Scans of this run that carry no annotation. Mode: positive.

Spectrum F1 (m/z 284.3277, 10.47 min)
mz <- c(145.071, 268.298, 236.850, 213.969, 261.891, 217.112, 163.154, 210.889, 265.253, 279.923, 249.112, 224.793, 271.747, 196.980, 126.130, 195.007, 265.195, 218.092)
intensity <- c(100.0, 100.0, 96.5, 94.7, 85.7, 82.2, 75.0, 73.2, 73.2, 73.2, 71.4, 69.7, 69.7, 67.9, 66.1, 66.1, 64.3, 62.5)

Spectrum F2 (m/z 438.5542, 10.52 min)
mz <- c(371.159, 373.161, 368.013, 180.107, 377.366, 228.260, 163.047, 406.763, 158.968, 354.191, 175.014, 214.252, 322.862, 362.348, 158.055, 288.935, 347.802, 436.419)
intensity <- c(100.0, 36.7, 29.0, 26.1, 24.6, 24.1, 23.7, 23.7, 22.2, 21.7, 21.3, 21.3, 21.3, 21.3, 20.8, 20.8, 20.8, 19.3)

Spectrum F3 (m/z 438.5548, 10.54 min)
mz <- c(371.165, 378.670, 167.036, 340.361, 423.006, 423.325, 236.133, 243.286, 369.197, 274.001, 372.164, 285.163, 352.153, 406.221, 436.402, 272.288, 316.161, 259.307)
intensity <- c(100.0, 63.0, 57.6, 55.4, 54.3, 52.2, 51.1, 50.0, 50.0, 48.9, 48.9, 47.8, 47.8, 44.5, 44.5, 43.5, 43.5, 42.4)

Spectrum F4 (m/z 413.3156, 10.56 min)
mz <- c(371.159, 372.169, 158.964, 411.310, 143.875, 302.151, 148.084, 206.205, 410.463, 338.726, 411.481, 171.002, 172.112, 347.338, 125.126, 354.869, 384.387, 96.085)
intensity <- c(100.0, 54.7, 40.8, 28.3, 24.2, 23.8, 23.3, 21.5, 21.5, 19.7, 19.7, 18.4, 18.4, 18.4, 17.9, 17.9, 17.0, 16.6)

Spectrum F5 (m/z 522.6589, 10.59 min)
mz <- c(270.316, 520.578, 320.863, 388.851, 142.938, 184.889, 520.332, 252.876, 520.834, 456.836, 476.109)
intensity <- c(100.0, 70.9, 55.7, 55.1, 48.7, 44.3, 43.0, 40.5, 39.2, 37.3, 34.2)

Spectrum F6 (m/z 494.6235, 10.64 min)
mz <- c(226.950, 362.925, 158.963, 270.312, 325.139, 188.101, 288.919, 492.553, 284.820, 471.315, 430.309, 289.913, 371.287, 365.791, 427.371, 447.768, 239.056, 242.292)
intensity <- c(100.0, 42.6, 14.7, 10.1, 9.0, 8.9, 8.6, 8.6, 7.6, 7.6, 7.3, 7.1, 7.1, 6.7, 6.7, 6.7, 6.4, 6.4)

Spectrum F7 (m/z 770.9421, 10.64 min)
mz <- c(226.950, 498.901, 430.912, 362.925, 158.962, 227.954, 566.880, 294.969, 227.014, 385.183, 628.399, 705.532, 351.249, 754.659, 336.933, 382.859, 433.116, 481.119)
intensity <- c(100.0, 46.0, 45.2, 39.9, 29.1, 13.0, 12.6, 12.1, 11.2, 11.2, 11.2, 11.2, 10.8, 10.6, 10.4, 10.1, 9.9, 9.9)

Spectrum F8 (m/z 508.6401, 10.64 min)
mz <- c(469.362, 439.150, 226.952, 306.894, 256.293, 470.366, 441.293, 475.310, 505.475, 262.901, 371.166, 505.341, 170.968, 374.888, 378.898, 164.115, 271.314, 474.308)
intensity <- c(100.0, 74.6, 68.7, 68.7, 63.6, 55.9, 55.1, 53.4, 48.3, 44.1, 39.8, 39.0, 38.1, 38.1, 38.1, 37.3, 36.5, 36.5)

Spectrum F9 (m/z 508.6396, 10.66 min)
mz <- c(469.362, 506.801, 371.156, 374.904, 372.166, 352.847, 440.130, 265.930, 443.949, 188.117, 505.292, 242.926, 445.829, 491.522, 506.457, 392.008, 306.890, 481.508)
intensity <- c(100.0, 58.0, 57.0, 51.4, 47.7, 40.2, 39.2, 37.4, 37.4, 35.5, 35.5, 34.6, 34.6, 34.6, 34.6, 33.6, 32.7, 32.7)

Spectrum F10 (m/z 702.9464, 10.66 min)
mz <- c(430.914, 226.951, 158.965, 431.919, 700.510, 227.955, 566.884, 699.612, 701.387, 498.897, 406.197, 170.054, 243.944, 535.344, 650.233, 494.562, 320.859, 323.878)
intensity <- c(100.0, 47.4, 32.0, 23.7, 17.5, 16.0, 15.1, 14.3, 14.0, 12.7, 11.2, 10.7, 10.7, 10.7, 10.7, 10.5, 10.1, 10.1)

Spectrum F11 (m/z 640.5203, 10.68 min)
mz <- c(226.949, 282.278, 638.465, 637.964, 371.164, 311.299, 637.401, 283.264, 220.130, 272.699, 571.161, 159.060, 231.194, 243.954, 606.392, 264.268, 364.970, 145.099)
intensity <- c(100.0, 63.3, 62.7, 42.9, 42.2, 35.4, 35.4, 34.8, 33.6, 33.6, 32.9, 31.7, 31.7, 31.1, 31.1, 30.4, 30.4, 29.8)

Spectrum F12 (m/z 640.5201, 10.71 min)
mz <- c(638.610, 638.443, 430.913, 638.479, 226.950, 638.384, 362.926, 507.149, 214.164, 272.206, 638.365, 638.898, 368.781, 231.158, 368.655, 234.160, 116.079, 173.150)
intensity <- c(100.0, 98.2, 97.3, 71.2, 66.6, 63.1, 59.4, 57.6, 54.9, 51.3, 50.4, 49.5, 48.6, 46.8, 46.8, 45.9, 44.1, 43.2)

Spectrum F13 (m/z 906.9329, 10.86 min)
mz <- c(226.951, 702.866, 770.845, 498.897, 634.882, 903.566, 294.938, 362.925, 158.963, 838.823, 430.921, 566.896, 800.576, 837.541, 770.580, 495.954, 750.808, 904.556)
intensity <- c(100.0, 27.5, 24.8, 23.6, 22.0, 22.0, 18.3, 17.9, 15.8, 14.4, 13.1, 12.9, 12.1, 11.5, 11.3, 10.7, 10.7, 10.7)

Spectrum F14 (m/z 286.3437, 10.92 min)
mz <- c(284.296, 284.122, 217.111, 239.161, 270.189, 284.327, 189.161, 257.277, 261.899, 158.965, 232.870, 185.011, 257.251, 268.297, 262.012, 85.960)
intensity <- c(100.0, 23.4, 22.4, 22.4, 22.0, 22.0, 21.5, 21.5, 20.6, 20.1, 19.2, 18.7, 18.7, 18.2, 17.3, 16.8)

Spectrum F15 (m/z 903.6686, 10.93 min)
mz <- c(226.950, 362.925, 566.890, 702.861, 838.849, 537.249, 625.263, 770.854, 900.697, 430.911, 123.854, 739.406, 606.239, 624.247, 455.303, 565.246, 607.250, 566.250)
intensity <- c(100.0, 37.5, 24.4, 16.5, 15.5, 14.1, 12.8, 12.4, 12.2, 11.6, 11.4, 11.0, 10.4, 10.4, 10.2, 10.2, 10.0, 9.6)

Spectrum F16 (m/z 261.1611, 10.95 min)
mz <- c(259.275, 191.098, 258.280, 259.215, 75.992, 257.818, 172.094, 194.183, 188.982, 220.100, 259.115, 217.889, 134.999, 198.958, 259.020, 259.149)
intensity <- c(100.0, 77.4, 74.6, 73.2, 70.4, 70.4, 69.0, 67.6, 66.2, 60.6, 60.6, 53.5, 52.1, 52.1, 45.1, 45.1)

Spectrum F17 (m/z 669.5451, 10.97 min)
mz <- c(226.952, 362.926, 498.900, 667.473, 566.885, 158.966, 667.428, 363.929, 566.925, 431.904, 603.128, 215.137, 258.111, 430.919, 647.452, 359.057, 665.724, 521.336)
intensity <- c(100.0, 32.8, 22.0, 17.3, 16.2, 16.0, 14.9, 14.3, 13.6, 12.2, 12.2, 11.7, 11.5, 11.5, 10.7, 10.4, 10.4, 10.2)

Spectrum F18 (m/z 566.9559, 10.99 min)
mz <- c(226.951, 362.926, 430.913, 294.940, 158.963, 431.920, 363.925, 227.953, 431.350, 564.615, 432.918, 564.583, 549.389, 534.323, 207.140, 520.310, 499.295, 497.101)
intensity <- c(100.0, 99.9, 44.5, 18.9, 16.9, 15.7, 13.7, 8.7, 8.5, 8.5, 7.9, 7.8, 7.3, 6.8, 6.7, 6.7, 6.5, 6.4)

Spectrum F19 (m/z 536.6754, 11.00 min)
mz <- c(471.793, 472.374, 158.969, 285.317, 354.127, 167.065, 268.297, 283.164, 533.330, 270.315, 366.359, 533.449, 200.130, 159.117, 295.335, 311.354, 282.287, 422.842)
intensity <- c(100.0, 74.6, 69.0, 69.0, 67.6, 66.2, 66.2, 66.2, 66.2, 64.8, 64.8, 64.8, 63.4, 62.0, 62.0, 62.0, 60.6, 60.6)

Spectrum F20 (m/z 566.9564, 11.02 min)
mz <- c(362.927, 226.951, 430.913, 294.937, 227.953, 158.964, 363.933, 498.900, 564.358, 449.332, 512.595, 564.454, 485.778, 521.386, 230.925, 480.565, 422.850, 530.310)
intensity <- c(100.0, 99.6, 42.1, 27.2, 18.0, 15.8, 15.7, 13.5, 13.5, 9.7, 7.6, 7.3, 7.2, 7.2, 6.5, 6.4, 6.3, 6.1)

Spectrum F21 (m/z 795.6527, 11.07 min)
mz <- c(793.558, 539.320, 540.327, 226.949, 710.430, 216.921, 549.957, 498.312, 658.565, 136.118, 270.888, 325.211, 425.169, 648.965, 260.096, 465.248, 617.355, 711.395)
intensity <- c(100.0, 58.9, 42.5, 37.2, 30.4, 28.5, 28.0, 27.5, 26.6, 26.1, 26.1, 25.6, 25.1, 24.6, 24.1, 23.7, 23.7, 23.2)

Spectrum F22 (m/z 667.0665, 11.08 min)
mz <- c(226.950, 498.906, 430.907, 158.964, 228.960, 113.093, 663.481, 619.443, 122.923, 362.934, 387.087, 406.935, 121.103, 535.201, 65.892, 127.038, 463.902, 648.509)
intensity <- c(100.0, 50.6, 47.0, 40.6, 28.9, 28.1, 25.7, 24.9, 23.3, 23.3, 22.9, 21.3, 20.1, 19.3, 18.5, 18.5, 18.5, 18.5)

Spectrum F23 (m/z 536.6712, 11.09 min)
mz <- c(284.330, 265.962, 534.561, 268.281, 533.326, 533.817, 534.337, 371.157, 494.350, 535.035, 147.994, 293.014, 321.797, 284.293, 439.512, 459.332, 336.835, 362.926)
intensity <- c(100.0, 84.7, 68.2, 65.9, 60.0, 60.0, 60.0, 56.5, 55.3, 55.3, 54.1, 54.1, 52.9, 51.8, 50.6, 50.6, 49.4, 48.2)

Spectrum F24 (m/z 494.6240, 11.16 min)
mz <- c(226.950, 158.964, 270.313, 471.800, 243.284, 430.906, 457.349, 394.364, 257.102, 79.946, 251.167, 346.801, 449.413, 453.311, 492.456, 492.350, 463.538, 361.206)
intensity <- c(100.0, 37.3, 30.3, 25.9, 21.0, 17.7, 16.3, 15.3, 14.7, 13.4, 13.1, 13.1, 13.1, 12.5, 12.5, 12.3, 12.0, 11.7)

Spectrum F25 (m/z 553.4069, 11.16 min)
mz <- c(497.280, 498.284, 441.211, 550.631, 367.166, 551.368, 551.626, 499.286, 146.122, 352.903, 442.223, 508.549)
intensity <- c(100.0, 28.4, 12.7, 9.2, 8.3, 5.4, 5.4, 5.0, 3.5, 3.3, 3.2, 3.2)

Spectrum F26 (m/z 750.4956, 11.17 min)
mz <- c(709.379, 711.382, 710.385, 712.382, 693.353, 226.951, 747.851)
intensity <- c(100.0, 47.4, 36.8, 14.4, 6.9, 5.0, 3.9)

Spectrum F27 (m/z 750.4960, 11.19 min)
mz <- c(709.381, 711.380, 710.387, 712.387, 653.317, 713.383, 226.953, 747.847, 694.363)
intensity <- c(100.0, 57.1, 34.0, 20.0, 5.9, 4.8, 4.0, 3.5, 3.3)

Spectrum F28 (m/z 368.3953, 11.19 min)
mz <- c(282.316, 326.343, 283.317, 308.329, 312.325, 330.248, 332.882, 184.889, 187.142, 301.173, 235.123, 329.359, 328.356, 298.306, 309.335, 366.140)
intensity <- c(100.0, 61.0, 33.8, 18.5, 16.0, 10.6, 10.1, 9.9, 9.6, 9.6, 9.4, 9.4, 8.6, 8.4, 8.2, 6.7)

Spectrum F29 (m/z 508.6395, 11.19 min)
mz <- c(284.296, 469.322, 506.565, 371.153, 442.869, 238.101, 268.298, 266.116, 415.985, 499.354, 217.100, 263.080, 506.467, 343.928, 371.181, 306.895, 320.867, 420.273)
intensity <- c(100.0, 95.3, 89.4, 71.8, 70.6, 65.9, 65.9, 64.7, 63.5, 58.8, 55.3, 55.3, 54.1, 52.9, 52.9, 50.6, 50.6, 50.6)

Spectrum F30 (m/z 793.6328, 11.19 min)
mz <- c(320.867, 537.306, 711.389, 709.389, 538.309, 660.805, 386.873, 497.304, 116.115, 264.981, 319.224, 253.873, 321.730, 158.963, 733.688, 791.585, 251.166, 493.855)
intensity <- c(100.0, 85.2, 77.4, 73.9, 66.1, 63.4, 58.3, 56.5, 54.8, 52.2, 51.3, 50.4, 50.4, 45.2, 44.3, 44.3, 43.5, 41.7)

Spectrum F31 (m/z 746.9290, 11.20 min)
mz <- c(709.382, 710.386, 711.384, 226.949, 608.883, 693.348, 676.594, 694.355)
intensity <- c(100.0, 43.8, 14.1, 4.9, 3.8, 3.7, 3.0, 3.0)

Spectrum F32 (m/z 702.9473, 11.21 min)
mz <- c(430.914, 226.951, 158.963, 362.923, 498.900, 701.394, 566.888, 294.941, 669.969, 634.873, 699.485, 438.504, 185.891, 260.058, 669.468, 367.281, 159.964, 229.161)
intensity <- c(100.0, 86.9, 40.6, 34.9, 30.8, 27.7, 23.3, 22.5, 22.2, 21.6, 11.2, 10.8, 10.4, 10.4, 10.4, 9.6, 9.2, 9.2)

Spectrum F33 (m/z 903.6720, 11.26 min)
mz <- c(226.951, 770.845, 634.872, 702.858, 625.266, 362.924, 538.254, 566.881, 498.900, 158.962, 537.247, 430.906, 901.601, 525.259, 901.721, 563.270, 503.249, 565.233)
intensity <- c(100.0, 23.3, 19.9, 19.9, 18.1, 16.7, 16.2, 14.6, 14.3, 13.1, 13.1, 12.3, 11.2, 10.7, 10.4, 9.9, 9.5, 9.5)

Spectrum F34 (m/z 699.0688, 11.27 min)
mz <- c(226.952, 430.910, 566.886, 158.963, 264.267, 498.901, 682.556, 362.929, 634.816, 683.570, 294.940, 538.987, 502.523, 696.588, 252.876, 305.863, 521.516, 634.872)
intensity <- c(100.0, 54.1, 50.2, 40.4, 21.5, 21.1, 20.2, 17.5, 16.6, 15.2, 14.6, 13.5, 12.8, 12.8, 12.6, 12.1, 11.9, 11.7)

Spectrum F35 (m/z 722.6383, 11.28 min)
mz <- c(685.436, 718.809, 719.826, 362.924, 633.508, 720.833, 453.161, 686.437, 515.917, 203.052, 447.908, 430.916, 549.380, 688.467, 454.357, 517.432, 470.232, 271.003)
intensity <- c(100.0, 97.2, 97.2, 94.4, 72.9, 70.1, 60.7, 57.0, 49.5, 48.6, 47.7, 44.9, 44.9, 44.9, 43.9, 43.0, 42.0, 41.1)

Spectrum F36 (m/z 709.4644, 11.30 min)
mz <- c(644.595, 645.608, 707.488, 498.896, 575.121, 282.964, 226.946, 65.905, 692.155, 137.133, 362.924, 393.231, 442.970, 508.143, 635.073, 663.450, 317.211, 383.149)
intensity <- c(100.0, 25.6, 18.0, 16.9, 16.1, 13.7, 11.8, 10.8, 10.8, 10.6, 10.6, 10.4, 10.4, 10.2, 10.2, 10.2, 9.9, 9.9)

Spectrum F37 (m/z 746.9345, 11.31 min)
mz <- c(709.383, 710.386, 711.382, 693.355)
intensity <- c(100.0, 32.1, 16.1, 4.4)

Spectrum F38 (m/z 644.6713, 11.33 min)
mz <- c(641.441, 226.950, 640.938, 507.131, 611.921, 642.431, 430.911, 262.257, 566.883, 144.931, 633.512, 614.901, 108.080, 341.205, 369.251, 608.366, 158.964, 442.981)
intensity <- c(100.0, 85.7, 74.8, 68.9, 66.4, 66.4, 62.2, 52.1, 52.1, 50.4, 49.6, 48.7, 47.9, 43.7, 42.8, 42.8, 41.2, 41.2)

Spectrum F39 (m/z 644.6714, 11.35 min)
mz <- c(226.948, 641.434, 640.951, 642.421, 371.159, 642.522, 643.112, 611.418, 332.315, 642.590, 185.132, 430.911, 280.262, 638.018, 108.080, 611.922, 301.971, 158.961)
intensity <- c(100.0, 64.0, 59.8, 38.3, 36.9, 36.5, 31.8, 31.3, 29.4, 29.0, 27.6, 25.7, 25.2, 24.3, 23.8, 23.8, 22.9, 21.5)

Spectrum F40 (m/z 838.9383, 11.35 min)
mz <- c(226.951, 702.864, 430.912, 634.879, 227.950, 294.942, 158.965, 799.322, 498.898, 567.884, 770.849, 425.149, 566.887, 624.834, 362.922, 386.215, 260.237, 287.169)
intensity <- c(100.0, 45.2, 28.7, 15.7, 13.7, 12.6, 12.2, 11.4, 11.0, 11.0, 11.0, 10.6, 10.0, 10.0, 9.6, 9.6, 9.2, 9.0)

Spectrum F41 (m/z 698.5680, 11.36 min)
mz <- c(430.908, 226.951, 566.886, 158.963, 311.295, 498.904, 696.511, 460.367, 475.371, 669.459, 189.147, 422.879, 691.016, 185.100, 634.879, 695.417, 350.974, 566.960)
intensity <- c(100.0, 93.3, 66.4, 62.5, 47.7, 44.5, 25.1, 24.0, 21.2, 21.2, 20.1, 19.8, 19.8, 18.7, 18.0, 18.0, 17.7, 17.7)

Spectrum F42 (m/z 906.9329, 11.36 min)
mz <- c(226.952, 430.911, 770.853, 362.924, 634.881, 703.864, 904.569, 702.861, 216.924, 158.963, 644.604, 711.411, 607.263, 840.801, 329.243, 365.278, 742.005, 903.568)
intensity <- c(100.0, 26.8, 20.2, 19.2, 19.0, 16.7, 16.0, 15.0, 12.7, 11.7, 9.4, 9.1, 8.9, 8.8, 8.3, 8.3, 8.3, 7.9)

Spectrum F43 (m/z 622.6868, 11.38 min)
mz <- c(604.603, 284.294, 605.605, 266.282, 285.297, 606.605, 254.286, 267.291, 586.590, 95.084, 302.307, 226.951, 604.214, 135.122, 340.356, 105.071, 152.148, 422.876)
intensity <- c(100.0, 50.4, 48.4, 40.5, 22.5, 22.3, 17.0, 16.8, 14.1, 13.3, 11.0, 10.3, 10.3, 9.9, 8.9, 8.7, 8.6, 8.4)

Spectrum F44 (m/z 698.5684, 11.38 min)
mz <- c(226.952, 430.914, 566.889, 158.964, 634.877, 362.924, 311.302, 261.102, 498.905, 121.950, 153.097, 631.608, 682.554, 628.531, 694.941, 265.269, 499.901, 526.328)
intensity <- c(100.0, 64.4, 36.1, 29.2, 27.8, 26.6, 14.1, 13.9, 13.9, 13.2, 13.0, 13.0, 12.5, 12.0, 11.1, 10.6, 10.4, 10.4)

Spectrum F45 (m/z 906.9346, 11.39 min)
mz <- c(226.950, 634.877, 498.902, 362.926, 158.964, 770.858, 644.588, 903.554, 294.935, 430.910, 282.061, 445.289, 231.285, 507.223, 702.921, 163.072, 243.939, 372.183)
intensity <- c(100.0, 27.2, 24.6, 24.4, 23.6, 18.5, 17.3, 17.3, 15.3, 14.9, 13.1, 11.5, 10.5, 10.5, 10.1, 9.9, 9.9, 9.9)

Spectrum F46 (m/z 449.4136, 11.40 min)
mz <- c(447.289, 226.948, 174.940, 394.193, 229.277, 372.251, 296.293, 337.248, 282.067, 252.758, 306.145, 443.775, 447.345, 242.924, 350.814, 321.655, 177.108, 345.749)
intensity <- c(100.0, 81.4, 60.5, 60.5, 59.3, 57.0, 55.8, 55.8, 50.0, 47.7, 47.7, 47.7, 47.7, 46.5, 46.5, 44.2, 43.0, 43.0)

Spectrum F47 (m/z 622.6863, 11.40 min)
mz <- c(604.601, 284.294, 266.285, 605.606, 267.287, 620.914, 285.299, 254.283, 606.604, 125.097, 311.291, 619.456, 158.964, 268.258, 256.261, 362.335, 302.307, 340.352)
intensity <- c(100.0, 72.8, 57.7, 49.2, 18.9, 13.0, 12.9, 12.6, 12.0, 10.9, 10.5, 10.2, 9.5, 8.7, 8.4, 7.6, 7.4, 7.4)

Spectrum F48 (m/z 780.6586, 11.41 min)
mz <- c(644.593, 645.602, 646.596, 226.954, 430.925, 158.967, 158.997, 238.174, 640.438, 699.989, 644.700, 711.523, 355.251, 494.567, 499.370, 488.343, 498.890, 244.937)
intensity <- c(100.0, 35.2, 21.3, 19.9, 12.8, 9.9, 9.3, 8.9, 8.2, 8.2, 7.9, 7.7, 7.6, 7.4, 7.4, 7.3, 7.1, 6.9)

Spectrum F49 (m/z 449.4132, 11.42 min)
mz <- c(447.282, 446.346, 242.927, 447.337, 398.463, 408.953, 226.948, 385.183, 243.938, 128.954, 309.045, 446.779, 430.912, 447.234, 351.242, 174.938, 416.366, 268.284)
intensity <- c(100.0, 91.5, 90.4, 89.1, 79.5, 75.9, 72.3, 72.3, 69.9, 62.7, 61.4, 61.4, 60.2, 60.2, 59.0, 57.8, 55.4, 53.0)

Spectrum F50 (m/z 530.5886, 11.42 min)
mz <- c(226.955, 158.964, 528.540, 186.190, 495.359, 195.961, 235.127, 528.355, 514.534, 164.070, 341.356, 372.285, 455.383, 493.417, 203.092, 465.399, 470.361, 498.428)
intensity <- c(100.0, 64.7, 46.7, 35.9, 34.1, 30.5, 30.0, 30.0, 26.9, 25.2, 25.2, 25.2, 23.9, 23.9, 23.4, 23.4, 22.8, 22.2)

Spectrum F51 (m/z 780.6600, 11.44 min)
mz <- c(644.594, 645.601, 646.595, 698.495, 226.952, 637.807, 645.680, 340.361, 306.891, 420.868, 387.044, 362.915, 385.238, 277.090, 596.563, 418.276, 583.879, 643.144)
intensity <- c(100.0, 55.5, 18.7, 13.2, 9.7, 8.2, 7.7, 7.3, 7.1, 7.1, 7.0, 6.8, 6.7, 6.5, 6.5, 6.4, 6.4, 6.4)

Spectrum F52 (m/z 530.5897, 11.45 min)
mz <- c(226.950, 158.964, 528.555, 235.129, 362.925, 528.430, 377.193, 527.544, 361.214, 528.316, 528.083, 203.105, 268.960, 526.885, 284.291, 349.279, 339.042, 391.958)
intensity <- c(100.0, 48.3, 26.7, 21.0, 15.1, 14.8, 14.0, 13.8, 13.2, 12.5, 12.2, 11.9, 11.9, 11.7, 11.2, 11.2, 10.9, 10.9)

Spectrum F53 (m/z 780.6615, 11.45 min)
mz <- c(644.595, 645.598, 226.946, 646.602, 644.706, 777.572, 698.992, 778.574, 162.910, 336.924, 569.470, 158.965, 723.528, 371.833, 371.120, 457.276, 514.879, 529.382)
intensity <- c(100.0, 36.2, 17.5, 13.3, 13.2, 8.3, 6.5, 6.5, 6.3, 6.2, 6.1, 5.7, 5.3, 5.1, 5.0, 5.0, 5.0, 5.0)

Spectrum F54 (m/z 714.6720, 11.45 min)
mz <- c(644.596, 645.600, 646.604, 711.589, 710.589, 696.133, 457.233, 272.204, 502.752, 644.727, 711.422, 386.986, 474.384, 238.122, 237.147, 444.877, 263.125, 317.175)
intensity <- c(100.0, 64.9, 20.0, 5.8, 4.9, 4.3, 4.0, 4.0, 3.8, 3.8, 3.7, 3.6, 3.4, 3.2, 3.1, 3.1, 3.1, 3.1)

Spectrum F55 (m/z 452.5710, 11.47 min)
mz <- c(450.367, 449.358, 413.263, 450.255, 226.948, 385.185, 386.986, 371.154, 225.270, 390.316, 393.140, 448.890, 190.983, 207.212, 300.118, 153.930, 450.502, 252.872)
intensity <- c(100.0, 67.5, 58.0, 54.2, 34.6, 30.3, 27.7, 27.1, 26.6, 26.1, 26.1, 25.5, 22.9, 22.9, 22.9, 22.3, 22.3, 21.8)

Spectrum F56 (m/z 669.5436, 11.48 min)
mz <- c(226.950, 622.615, 362.923, 235.138, 666.532, 311.286, 605.608, 633.364, 604.602, 662.233, 158.965, 636.899, 266.282, 430.907, 666.331, 599.435, 658.000, 321.235)
intensity <- c(100.0, 90.0, 61.6, 52.2, 52.2, 50.3, 50.3, 44.7, 41.5, 37.7, 35.2, 34.6, 33.3, 33.3, 33.3, 32.7, 32.1, 31.4)

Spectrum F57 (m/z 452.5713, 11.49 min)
mz <- c(450.361, 449.364, 415.004, 413.260, 181.990, 450.257, 449.409, 425.872, 228.284, 180.985, 315.003, 261.018, 319.059, 432.327, 450.734, 320.864, 421.355, 146.999)
intensity <- c(100.0, 81.2, 48.1, 47.4, 42.1, 42.1, 41.4, 38.3, 37.6, 36.1, 36.1, 34.6, 34.6, 34.6, 34.6, 33.8, 33.8, 32.3)

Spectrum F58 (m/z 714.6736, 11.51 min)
mz <- c(644.595, 645.599, 646.605, 226.953, 362.921, 624.706, 647.936, 207.101, 383.394)
intensity <- c(100.0, 61.7, 24.7, 4.8, 4.8, 3.5, 3.4, 3.1, 3.1)

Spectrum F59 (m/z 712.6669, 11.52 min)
mz <- c(644.596, 645.601, 646.599, 647.599)
intensity <- c(100.0, 42.3, 14.8, 3.2)

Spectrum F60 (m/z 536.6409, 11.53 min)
mz <- c(533.824, 284.292, 226.951, 200.959, 533.308, 492.543, 280.262, 284.331, 475.299, 496.392, 254.285, 436.253, 471.342, 534.329, 534.570, 301.353, 301.188, 268.849)
intensity <- c(100.0, 91.6, 53.8, 43.2, 42.4, 40.9, 38.6, 38.6, 38.6, 37.9, 36.4, 36.4, 36.4, 36.4, 35.6, 34.1, 33.3, 32.6)

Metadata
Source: Cyanobacteria
Instrument: maXis
Preparation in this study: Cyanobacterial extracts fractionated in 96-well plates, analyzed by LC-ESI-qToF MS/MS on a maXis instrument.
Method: LC-ESI-qToF MS/MS, maXis
Title: Cyanobacteria
Accession: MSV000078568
